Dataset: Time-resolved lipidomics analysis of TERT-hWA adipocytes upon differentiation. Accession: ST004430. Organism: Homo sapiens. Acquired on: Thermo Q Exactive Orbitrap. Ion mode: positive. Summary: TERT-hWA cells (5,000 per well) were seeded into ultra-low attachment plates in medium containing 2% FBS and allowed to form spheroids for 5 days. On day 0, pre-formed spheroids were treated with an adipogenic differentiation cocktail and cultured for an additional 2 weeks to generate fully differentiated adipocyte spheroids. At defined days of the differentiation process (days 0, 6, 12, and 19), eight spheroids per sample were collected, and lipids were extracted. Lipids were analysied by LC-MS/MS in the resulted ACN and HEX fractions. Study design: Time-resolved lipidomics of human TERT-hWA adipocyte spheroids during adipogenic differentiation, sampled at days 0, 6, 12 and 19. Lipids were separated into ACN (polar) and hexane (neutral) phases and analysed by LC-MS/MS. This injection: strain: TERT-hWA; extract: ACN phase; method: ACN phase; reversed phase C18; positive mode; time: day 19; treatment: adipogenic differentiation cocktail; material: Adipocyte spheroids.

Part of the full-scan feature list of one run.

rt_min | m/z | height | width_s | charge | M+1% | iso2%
30.81 | 299.185 | 4.8e4 | 26 | - | - | -
30.81 | 307.189 | 4.6e4 | 24 | - | - | -
30.86 | 513.420 | 9.0e4 | 824 | - | - | -
30.86 | 300.181 | 6.1e4 | 48 | - | - | -
30.90 | 290.160 | 1.2e5 | 489 | - | - | -
30.90 | 280.176 | 4.5e4 | 13 | - | - | -
30.90 | 803.544 | 4.4e4 | 26 | - | - | -
30.95 | 369.189 | 1.1e5 | 722 | - | - | -
30.95 | 261.131 | 6.8e4 | 82 | - | - | -
30.95 | 304.212 | 5.9e4 | 42 | - | - | -
30.99 | 349.237 | 7.2e4 | 297 | - | - | -
30.99 | 536.804 | 6.1e4 | 117 | - | - | -
30.99 | 297.206 | 5.4e4 | 26 | - | - | -
30.99 | 476.419 | 5.3e4 | 26 | - | - | -
30.99 | 964.785 | 5.1e4 | 29 | - | - | -
31.03 | 584.474 | 1.6e5 | 1050 | 1 | 34 | -
31.08 | 279.121 | 7.4e4 | 608 | - | - | -
31.08 | 337.163 | 7.3e4 | 215 | - | - | -
31.08 | 295.190 | 6.9e4 | 513 | - | - | -
31.08 | 456.230 | 6.2e4 | 207 | - | - | -
31.08 | 284.331 | 6.0e4 | 72 | - | - | -
31.08 | 348.202 | 6.0e4 | 66 | - | - | -
31.12 | 260.150 | 1.2e5 | 786 | - | - | -
31.12 | 750.560 | 7.9e4 | 465 | - | - | -
31.12 | 341.094 | 6.2e4 | 56 | - | - | -
31.12 | 274.171 | 5.4e4 | 34 | - | - | -
31.12 | 279.194 | 5.4e4 | 26 | - | - | -
31.12 | 300.114 | 4.7e4 | 16 | - | - | -
31.17 | 327.179 | 1.1e5 | 784 | - | - | -
31.17 | 563.371 | 8.2e4 | 380 | - | - | -
31.17 | 359.859 | 5.6e4 | 24 | - | - | -
31.21 | 257.100 | 8.0e4 | 675 | - | - | -
31.21 | 774.274 | 6.5e4 | 427 | - | - | -
31.21 | 344.035 | 5.6e4 | 16 | - | - | -
31.21 | 762.821 | 5.5e4 | 19 | - | - | -
31.21 | 493.894 | 5.2e4 | 66 | - | - | -
31.21 | 306.264 | 4.4e4 | 42 | - | - | -
31.25 | 293.173 | 1.4e5 | 787 | - | - | -
31.25 | 468.873 | 5.6e4 | 42 | - | - | -
31.25 | 365.346 | 4.9e4 | 21 | - | - | -
31.30 | 400.234 | 9.4e4 | 738 | - | - | -
31.30 | 477.333 | 6.1e4 | 34 | - | - | -
31.34 | 251.126 | 1.4e5 | 792 | - | - | -
31.34 | 344.866 | 1.3e5 | 973 | - | - | -
31.34 | 391.108 | 1.2e5 | 1015 | - | - | -
31.34 | 295.116 | 1.2e5 | 728 | - | - | -
31.34 | 442.302 | 1.2e5 | 1096 | - | - | -
31.34 | 352.983 | 1.0e5 | 768 | - | - | -
31.34 | 341.195 | 8.1e4 | 746 | - | - | -
31.34 | 478.927 | 7.0e4 | 98 | - | - | -
31.34 | 288.217 | 6.4e4 | 180 | - | - | -
31.34 | 353.194 | 6.1e4 | 42 | - | - | -
31.39 | 573.851 | 1.2e5 | 255 | - | - | -
31.39 | 339.178 | 7.1e4 | 191 | - | - | -
31.39 | 555.177 | 6.1e4 | 111 | - | - | -
31.39 | 330.264 | 5.2e4 | 34 | - | - | -
31.43 | 306.243 | 6.7e4 | 90 | - | - | -
31.43 | 380.228 | 6.3e4 | 77 | - | - | -
31.43 | 400.885 | 5.8e4 | 109 | - | - | -
31.43 | 316.212 | 5.4e4 | 27 | - | - | -
31.43 | 442.215 | 4.3e4 | 21 | - | - | -
31.48 | 256.176 | 8.7e4 | 930 | - | - | -
31.48 | 355.173 | 6.6e4 | 186 | - | - | -
31.48 | 429.320 | 6.4e4 | 13 | - | - | -
31.48 | 352.234 | 6.3e4 | 50 | - | - | -
31.48 | 372.066 | 5.3e4 | 42 | - | - | -
31.52 | 466.876 | 1.6e5 | 446 | - | - | -
31.52 | 626.213 | 7.4e4 | 481 | - | - | -
31.52 | 545.895 | 5.5e4 | 19 | - | - | -
31.56 | 555.466 | 6.7e4 | 175 | - | - | -
31.56 | 568.325 | 6.7e4 | 26 | - | - | -
31.61 | 750.795 | 1.1e5 | 194 | - | - | -
31.61 | 453.399 | 1.1e5 | 717 | - | - | -
31.61 | 381.189 | 9.5e4 | 691 | - | - | -
31.61 | 253.216 | 8.8e4 | 584 | - | - | -
31.61 | 470.813 | 6.7e4 | 175 | - | - | -
31.61 | 562.521 | 6.2e4 | 66 | - | - | -
31.61 | 304.212 | 5.4e4 | 13 | - | - | -
31.65 | 352.248 | 1.2e5 | 632 | - | - | -
31.65 | 385.236 | 1.1e5 | 914 | - | - | -
31.65 | 276.262 | 5.5e4 | 29 | - | - | -
31.65 | 416.374 | 5.0e4 | 19 | - | - | -
31.70 | 284.994 | 1.5e5 | 568 | - | - | -
31.70 | 553.199 | 8.8e4 | 887 | - | - | -
31.74 | 624.932 | 5.3e4 | 16 | - | - | -
31.78 | 253.142 | 1.3e5 | 714 | - | - | -
31.78 | 367.173 | 9.4e4 | 757 | - | - | -
31.78 | 818.781 | 8.2e4 | 148 | - | - | -
31.78 | 283.226 | 8.2e4 | 1021 | - | - | -
31.78 | 265.105 | 7.3e4 | 85 | - | - | -
31.78 | 276.217 | 6.5e4 | 88 | - | - | -
31.83 | 600.469 | 1.8e5 | 789 | - | - | -
31.83 | 283.152 | 1.5e5 | 629 | - | - | -
31.83 | 288.225 | 8.8e4 | 473 | - | - | -
31.83 | 684.804 | 8.5e4 | 218 | - | - | -
31.83 | 310.201 | 8.1e4 | 223 | - | - | -
31.83 | 425.907 | 7.1e4 | 58 | - | - | -
31.83 | 252.051 | 6.2e4 | 82 | - | - | -
31.83 | 477.333 | 6.1e4 | 32 | - | - | -
31.83 | 352.234 | 6.1e4 | 42 | - | - | -
31.87 | 267.121 | 1.9e5 | 752 | - | - | -
31.87 | 462.147 | 9.3e4 | 77 | - | - | -
31.87 | 286.202 | 7.6e4 | 1206 | - | - | -
31.87 | 332.897 | 6.2e4 | 27 | - | - | -
31.87 | 387.136 | 6.0e4 | 58 | - | - | -
31.87 | 322.296 | 5.1e4 | 34 | - | - | -
31.92 | 311.185 | 8.7e4 | 794 | - | - | -
31.92 | 289.178 | 6.5e4 | 53 | - | - | -
31.92 | 326.254 | 5.7e4 | 58 | - | - | -
31.92 | 560.522 | 5.5e4 | 42 | - | - | -
31.92 | 468.873 | 5.0e4 | 53 | - | - | -
31.96 | 323.147 | 1.2e5 | 781 | - | - | -
31.96 | 252.189 | 1.1e5 | 885 | - | - | -
31.96 | 286.908 | 1.1e5 | 319 | - | - | -
31.96 | 281.136 | 9.3e4 | 725 | - | - | -
31.96 | 497.425 | 8.7e4 | 696 | - | - | -
32.01 | 613.184 | 7.3e4 | 441 | - | - | -
32.01 | 672.526 | 6.3e4 | 45 | - | - | -
32.01 | 524.396 | 5.4e4 | 21 | - | - | -
32.01 | 291.157 | 5.4e4 | 48 | - | - | -
32.01 | 344.035 | 4.8e4 | 32 | - | - | -
32.05 | 352.306 | 1.3e5 | 1165 | - | - | -
32.05 | 385.184 | 1.2e5 | 704 | - | - | -
32.05 | 331.224 | 1.0e5 | 967 | - | - | -
32.05 | 489.877 | 5.6e4 | 27 | - | - | -
32.05 | 391.258 | 5.4e4 | 61 | - | - | -
32.05 | 299.185 | 4.9e4 | 29 | - | - | -
32.09 | 616.817 | 8.8e4 | 268 | - | - | -
32.09 | 285.169 | 8.7e4 | 704 | - | - | -
32.09 | 341.094 | 6.9e4 | 56 | - | - | -
32.09 | 585.450 | 6.1e4 | 90 | - | - | -
32.09 | 281.100 | 5.9e4 | 24 | - | - | -
32.09 | 279.194 | 5.5e4 | 53 | - | - | -
32.09 | 330.264 | 5.5e4 | 35 | - | - | -
32.09 | 341.267 | 5.2e4 | 29 | - | - | -
32.14 | 480.842 | 1.4e5 | 1222 | - | - | -
32.14 | 297.131 | 1.2e5 | 603 | - | - | -
32.14 | 325.200 | 9.1e4 | 853 | - | - | -
32.14 | 278.269 | 7.5e4 | 1018 | - | - | -
32.14 | 271.227 | 7.3e4 | 643 | - | - | -
32.14 | 349.237 | 6.1e4 | 61 | - | - | -
32.14 | 295.190 | 6.1e4 | 48 | - | - | -
32.14 | 357.204 | 6.0e4 | 58 | - | - | -
32.14 | 353.194 | 5.6e4 | 35 | - | - | -
32.18 | 306.944 | 1.4e5 | 369 | - | - | -
32.18 | 308.941 | 1.2e5 | 433 | - | - | -
32.18 | 343.173 | 1.0e5 | 683 | - | - | -
32.18 | 385.154 | 9.0e4 | 1069 | - | - | -
32.18 | 383.169 | 8.7e4 | 685 | - | - | -
32.18 | 588.553 | 6.4e4 | 127 | - | - | -
32.18 | 628.194 | 6.2e4 | 80 | - | - | -
32.23 | 281.174 | 1.7e5 | 1067 | - | - | -
32.23 | 339.142 | 1.3e5 | 720 | - | - | -
32.23 | 317.305 | 1.0e5 | 722 | - | - | -
32.23 | 832.242 | 6.7e4 | 85 | - | - | -
32.23 | 624.931 | 5.1e4 | 21 | - | - | -
32.27 | 253.105 | 7.5e4 | 592 | - | - | -
32.27 | 752.792 | 7.2e4 | 117 | - | - | -
32.27 | 298.246 | 5.4e4 | 24 | - | - | -
32.32 | 567.322 | 1.5e5 | 773 | 1 | 35 | -
32.32 | 505.864 | 1.5e5 | 228 | - | - | -
32.32 | 267.158 | 1.4e5 | 890 | - | - | -
32.32 | 351.330 | 1.1e5 | 786 | - | - | -
32.32 | 397.184 | 9.1e4 | 664 | - | - | -
32.32 | 353.158 | 8.6e4 | 677 | - | - | -
32.32 | 541.451 | 7.5e4 | 885 | - | - | -
32.32 | 367.210 | 7.2e4 | 106 | - | - | -
32.32 | 478.927 | 6.6e4 | 50 | - | - | -
32.32 | 286.165 | 5.9e4 | 32 | - | - | -
32.32 | 371.885 | 5.1e4 | 27 | - | - | -
32.32 | 538.801 | 4.7e4 | 21 | - | - | -
32.36 | 412.854 | 1.7e5 | 1257 | - | - | -
32.36 | 272.150 | 1.5e5 | 797 | - | - | -
32.36 | 261.110 | 1.5e5 | 1168 | - | - | -
32.36 | 488.956 | 1.2e5 | 170 | - | - | -
32.36 | 641.839 | 9.5e4 | 247 | - | - | -
32.36 | 297.169 | 9.4e4 | 717 | - | - | -
32.36 | 305.172 | 6.0e4 | 74 | - | - | -
32.36 | 886.768 | 6.0e4 | 50 | - | - | -
32.36 | 346.032 | 5.4e4 | 27 | - | - | -
32.36 | 323.182 | 5.0e4 | 27 | - | - | -
32.36 | 284.222 | 4.9e4 | 21 | - | - | -
32.36 | 281.211 | 4.8e4 | 13 | - | - | -
32.40 | 269.210 | 1.8e5 | 1131 | - | - | -
32.40 | 285.131 | 1.7e5 | 669 | - | - | -
32.40 | 329.158 | 1.7e5 | 749 | - | - | -
32.40 | 341.158 | 1.7e5 | 717 | - | - | -
32.40 | 299.147 | 1.6e5 | 717 | - | - | -
32.40 | 255.121 | 9.1e4 | 669 | - | - | -
32.40 | 300.181 | 6.6e4 | 53 | - | - | -
32.40 | 381.341 | 5.8e4 | 32 | - | - | -
32.40 | 470.813 | 5.6e4 | 21 | - | - | -
32.40 | 563.822 | 5.2e4 | 24 | - | - | -
32.45 | 548.829 | 1.2e5 | 247 | - | - | -
32.45 | 394.302 | 9.9e4 | 247 | - | - | -
32.45 | 317.136 | 9.5e4 | 872 | - | - | -
32.45 | 709.826 | 7.8e4 | 175 | - | - | -
32.45 | 305.246 | 7.2e4 | 48 | - | - | -
32.45 | 399.250 | 7.0e4 | 130 | - | - | -
32.45 | 427.246 | 5.3e4 | 21 | - | - | -
32.49 | 349.060 | 1.7e5 | 864 | - | - | -
32.49 | 670.838 | 8.4e4 | 249 | - | - | -
32.49 | 777.813 | 6.5e4 | 111 | - | - | -
32.49 | 357.919 | 6.0e4 | 27 | - | - | -
32.49 | 493.894 | 5.6e4 | 35 | - | - | -
32.49 | 307.152 | 5.4e4 | 50 | - | - | -
32.54 | 262.051 | 1.6e5 | 356 | - | - | -
32.54 | 295.152 | 1.4e5 | 725 | - | - | -
32.54 | 353.194 | 6.6e4 | 21 | - | - | -
32.58 | 694.833 | 1.8e5 | 16 | - | - | -
32.58 | 680.867 | 1.8e5 | 32 | - | - | -
32.58 | 626.846 | 1.7e5 | 66 | - | - | -
32.58 | 277.911 | 1.6e5 | 24 | - | - | -
32.58 | 313.236 | 1.6e5 | 119 | - | - | -
32.58 | 787.841 | 1.5e5 | 16 | - | - | -
32.58 | 762.820 | 1.4e5 | 16 | - | - | -
32.58 | 399.309 | 1.4e5 | 32 | - | - | -
32.58 | 719.855 | 1.4e5 | 21 | - | - | -
32.58 | 457.278 | 1.4e5 | 138 | - | - | -
32.58 | 443.335 | 1.4e5 | 50 | - | - | -
32.58 | 748.855 | 1.4e5 | 24 | - | - | -
32.58 | 629.863 | 1.3e5 | 19 | - | - | -
32.58 | 311.256 | 1.2e5 | 1238 | - | - | -
32.58 | 345.898 | 1.2e5 | 19 | - | - | -
32.58 | 355.282 | 1.2e5 | 130 | - | - | -
32.58 | 816.843 | 1.1e5 | 16 | - | - | -
32.58 | 315.179 | 1.1e5 | 380 | - | - | -
32.58 | 420.969 | 1.0e5 | 236 | - | - | -
32.58 | 855.828 | 9.8e4 | 24 | - | - | -
32.58 | 379.252 | 8.1e4 | 27 | - | - | -
32.58 | 271.190 | 8.1e4 | 975 | - | - | -
32.58 | 429.320 | 7.9e4 | 29 | - | - | -
32.58 | 884.830 | 7.8e4 | 16 | - | - | -
32.58 | 329.231 | 5.6e4 | 13 | - | - | -
32.63 | 663.857 | 1.9e5 | 11 | - | - | -
32.63 | 1032.772 | 1.7e5 | 11 | - | - | -
32.63 | 257.137 | 1.7e5 | 27 | - | - | -
32.63 | 901.813 | 1.7e5 | 11 | - | - | -
32.63 | 261.131 | 1.5e5 | 16 | - | - | -
32.63 | 413.886 | 1.4e5 | 13 | - | - | -
32.63 | 344.228 | 1.3e5 | 1139 | - | - | -
32.63 | 881.325 | 1.3e5 | 11 | - | - | -
32.63 | 284.332 | 1.2e5 | 16 | - | - | -
32.63 | 481.873 | 1.1e5 | 11 | - | - | -
32.63 | 759.854 | 1.1e5 | 11 | - | - | -
32.63 | 830.809 | 1.1e5 | 24 | - | - | -
32.63 | 259.153 | 1.0e5 | 797 | - | - | -
32.63 | 269.075 | 9.6e4 | 104 | - | - | -
32.63 | 711.357 | 9.3e4 | 11 | - | - | -
32.63 | 793.847 | 8.8e4 | 11 | - | - | -
32.63 | 270.978 | 8.7e4 | 11 | - | - | -
32.63 | 915.318 | 7.8e4 | 11 | - | - | -
32.63 | 331.210 | 7.4e4 | 11 | - | - | -
32.63 | 929.823 | 5.9e4 | 13 | - | - | -
32.67 | 912.782 | 1.8e5 | 16 | - | - | -
32.67 | 854.814 | 1.7e5 | 11 | - | - | -
32.67 | 812.833 | 1.7e5 | 13 | 2 | 82 | -
32.67 | 875.811 | 1.6e5 | 11 | - | - | -
32.67 | 914.815 | 1.6e5 | 11 | - | - | -
32.67 | 676.858 | 1.5e5 | 8 | - | - | -
32.67 | 909.803 | 1.5e5 | 11 | - | - | -
32.67 | 807.823 | 1.5e5 | 13 | - | - | -
32.67 | 841.817 | 1.4e5 | 13 | 2 | 55 | -
32.67 | 922.801 | 1.3e5 | 13 | - | - | -
32.67 | 943.798 | 1.3e5 | 13 | - | - | -
32.67 | 990.789 | 1.2e5 | 13 | - | - | -
32.67 | 671.848 | 1.1e5 | 11 | - | - | -
32.67 | 637.856 | 1.1e5 | 8 | - | - | -
32.67 | 1058.777 | 9.8e4 | 13 | - | - | -
32.67 | 264.929 | 9.4e4 | 11 | - | - | -
32.67 | 1045.779 | 8.9e4 | 13 | - | - | -
32.67 | 468.892 | 8.8e4 | 8 | - | - | -
32.67 | 399.179 | 7.1e4 | 16 | - | - | -
32.67 | 604.867 | 7.0e4 | 11 | - | - | -
32.67 | 603.861 | 5.7e4 | 11 | - | - | -
32.71 | 844.795 | 1.7e5 | 19 | - | - | -
32.71 | 773.829 | 1.5e5 | 13 | - | - | -
32.71 | 739.836 | 1.3e5 | 13 | 1 | 60 | -
32.71 | 276.192 | 1.3e5 | 11 | - | - | -
32.71 | 977.791 | 1.1e5 | 13 | - | - | -
32.71 | 982.803 | 1.1e5 | 11 | 2 | 75 | -
32.71 | 1079.772 | 7.4e4 | 11 | - | - | -
32.71 | 358.251 | 7.2e4 | 13 | - | - | -
32.71 | 1116.745 | 6.2e4 | 13 | - | - | -
32.71 | 883.798 | 6.0e4 | 11 | - | - | -
32.71 | 345.132 | 4.6e4 | 8 | - | - | -
32.76 | 252.145 | 6.3e4 | 13 | - | - | -
32.81 | 252.160 | 3.7e4 | 30 | - | - | -
32.85 | 578.846 | 6.5e4 | 16 | - | - | -
32.85 | 646.833 | 4.9e4 | 16 | - | - | -
32.85 | 714.821 | 4.4e4 | 13 | - | - | -
32.85 | 782.810 | 3.9e4 | 13 | - | - | -
32.85 | 850.798 | 3.3e4 | 13 | - | - | -
32.85 | 918.786 | 3.0e4 | 11 | - | - | -
32.85 | 580.841 | 2.6e4 | 11 | - | - | -
32.85 | 656.808 | 2.3e4 | 25 | - | - | -
32.85 | 613.884 | 1.6e4 | 14 | - | - | -
32.89 | 442.871 | 9.7e4 | 19 | - | - | -
32.89 | 306.895 | 9.5e4 | 25 | - | - | -
32.89 | 510.858 | 7.6e4 | 16 | - | - | -
32.89 | 374.883 | 7.4e4 | 19 | - | - | -
32.89 | 444.866 | 3.8e4 | 16 | - | - | -
32.89 | 308.891 | 3.5e4 | 19 | - | - | -
32.89 | 376.878 | 2.8e4 | 16 | - | - | -
32.89 | 409.922 | 2.0e4 | 19 | - | - | -
32.89 | 439.874 | 2.0e4 | 16 | - | - | -
32.89 | 712.821 | 1.8e4 | 11 | - | - | -
32.89 | 505.863 | 1.8e4 | 16 | - | - | -
32.89 | 832.822 | 1.7e4 | 14 | - | - | -
32.89 | 780.809 | 1.4e4 | 11 | - | - | -
32.89 | 478.905 | 1.2e4 | 11 | - | - | -
32.94 | 754.814 | 2.4e4 | 17 | - | - | -
32.94 | 584.803 | 2.3e4 | 19 | - | - | -
32.94 | 766.780 | 2.0e4 | 14 | - | - | -
32.94 | 652.790 | 2.0e4 | 16 | - | - | -
32.94 | 764.835 | 2.0e4 | 17 | - | - | -
32.94 | 834.766 | 1.9e4 | 11 | - | - | -
32.94 | 918.739 | 1.9e4 | 14 | - | - | -
32.94 | 720.778 | 1.8e4 | 14 | - | - | -
32.94 | 371.886 | 1.6e4 | 19 | - | - | -
32.94 | 644.834 | 1.5e4 | 19 | - | - | -
32.94 | 890.787 | 1.4e4 | 11 | - | - | -
32.94 | 466.879 | 1.4e4 | 17 | - | - | -
32.94 | 410.917 | 1.4e4 | 16 | - | - | -
32.94 | 370.879 | 1.2e4 | 11 | - | - | -
32.94 | 368.874 | 1.2e4 | 11 | - | - | -
32.99 | 272.945 | 1.1e5 | 38 | 1 | 13 | 14
32.99 | 494.831 | 4.2e4 | 27 | - | - | -
32.99 | 714.779 | 3.9e4 | 19 | - | - | -
32.99 | 618.840 | 3.0e4 | 25 | - | - | -
32.99 | 782.766 | 2.7e4 | 19 | - | - | -
32.99 | 448.828 | 2.7e4 | 27 | - | - | -
32.99 | 686.827 | 2.7e4 | 22 | - | - | -
32.99 | 516.815 | 2.6e4 | 22 | - | - | -
32.99 | 266.102 | 2.6e4 | 27 | - | - | -
32.99 | 696.848 | 2.5e4 | 19 | - | - | -
32.99 | 850.752 | 2.3e4 | 16 | - | - | -
32.99 | 576.846 | 2.2e4 | 22 | - | - | -
32.99 | 303.898 | 2.2e4 | 25 | - | - | -
32.99 | 698.794 | 2.0e4 | 22 | - | - | -
32.99 | 822.800 | 1.8e4 | 16 | - | - | -
32.99 | 437.875 | 1.5e4 | 22 | - | - | -
32.99 | 302.892 | 1.5e4 | 49 | - | - | -
32.99 | 564.816 | 1.5e4 | 14 | - | - | -
32.99 | 341.934 | 1.4e4 | 25 | - | - | -
32.99 | 534.867 | 1.4e4 | 19 | - | - | -
32.99 | 496.828 | 1.3e4 | 28 | - | - | -
32.99 | 507.861 | 1.2e4 | 11 | - | - | -
33.03 | 578.804 | 5.6e4 | 27 | - | - | -
33.03 | 646.792 | 4.8e4 | 22 | - | - | -
33.03 | 482.866 | 4.2e4 | 30 | - | - | -
33.03 | 550.853 | 4.1e4 | 25 | - | - | -
33.03 | 562.819 | 3.6e4 | 22 | - | - | -
33.03 | 316.870 | 3.6e4 | 33 | - | - | -
33.03 | 628.861 | 3.0e4 | 25 | - | - | -
33.03 | 630.807 | 3.0e4 | 22 | - | - | -
33.03 | 380.840 | 2.8e4 | 44 | - | - | -
33.03 | 312.852 | 2.1e4 | 52 | - | - | -
33.03 | 770.793 | 1.6e4 | 22 | - | - | -
33.03 | 636.764 | 1.6e4 | 19 | - | - | -
33.03 | 594.778 | 1.3e4 | 11 | - | - | -
33.03 | 450.824 | 1.2e4 | 19 | - | - | -
33.03 | 760.770 | 1.2e4 | 17 | - | - | -
33.03 | 330.904 | 1.1e4 | 27 | - | - | -
33.08 | 510.816 | 7.9e4 | 30 | - | - | -
33.08 | 414.878 | 5.5e4 | 33 | 1 | 17 | -
33.08 | 390.814 | 1.8e4 | 35 | - | - | -
33.08 | 652.750 | 1.7e4 | 25 | - | - | -
33.08 | 458.802 | 1.7e4 | 27 | - | - | -
33.08 | 692.783 | 1.5e4 | 41 | - | - | -
33.08 | 526.790 | 1.3e4 | 14 | - | - | -
33.08 | 788.722 | 1.2e4 | 11 | - | - | -
33.08 | 650.791 | 1.2e4 | 25 | - | - | -
33.08 | 309.855 | 9.9e3 | 30 | - | - | -
33.08 | 590.759 | 9.4e3 | 14 | - | - | -
33.08 | 442.778 | 8.8e3 | 22 | - | - | -
33.12 | 278.902 | 6.5e4 | 57 | 1 | 13 | -
33.12 | 346.890 | 6.3e4 | 47 | 1 | 14 | 20
33.12 | 720.737 | 1.4e4 | 19 | - | - | -
33.12 | 538.879 | 1.1e4 | 44 | - | - | -
33.12 | 522.772 | 1.1e4 | 27 | - | - | -
33.12 | 311.222 | 9.3e3 | 54 | - | - | -
33.12 | 540.823 | 8.3e3 | 14 | - | - | -
33.12 | 570.772 | 8.2e3 | 11 | - | - | -
33.17 | 420.834 | 2.8e4 | 30 | - | - | -
33.17 | 386.796 | 1.5e4 | 63 | - | - | -
33.17 | 404.849 | 1.5e4 | 30 | - | - | -
33.17 | 470.892 | 1.4e4 | 79 | - | - | -
33.17 | 314.847 | 1.2e4 | 46 | - | - | -
33.17 | 612.824 | 1.2e4 | 49 | - | - | -
33.17 | 258.930 | 1.2e4 | 71 | - | - | -
33.17 | 776.750 | 1.0e4 | 19 | - | - | -
33.17 | 376.836 | 9.7e3 | 22 | - | - | -
33.17 | 574.733 | 9.7e3 | 38 | - | - | -
33.17 | 253.121 | 8.6e3 | 35 | - | - | -
33.21 | 714.719 | 8.6e3 | 30 | - | - | -
33.26 | 352.846 | 4.7e4 | 49 | - | - | -
33.26 | 334.916 | 1.5e4 | 82 | - | - | -
33.26 | 544.835 | 1.5e4 | 63 | - | - | -
33.26 | 646.731 | 1.3e4 | 84 | - | - | -
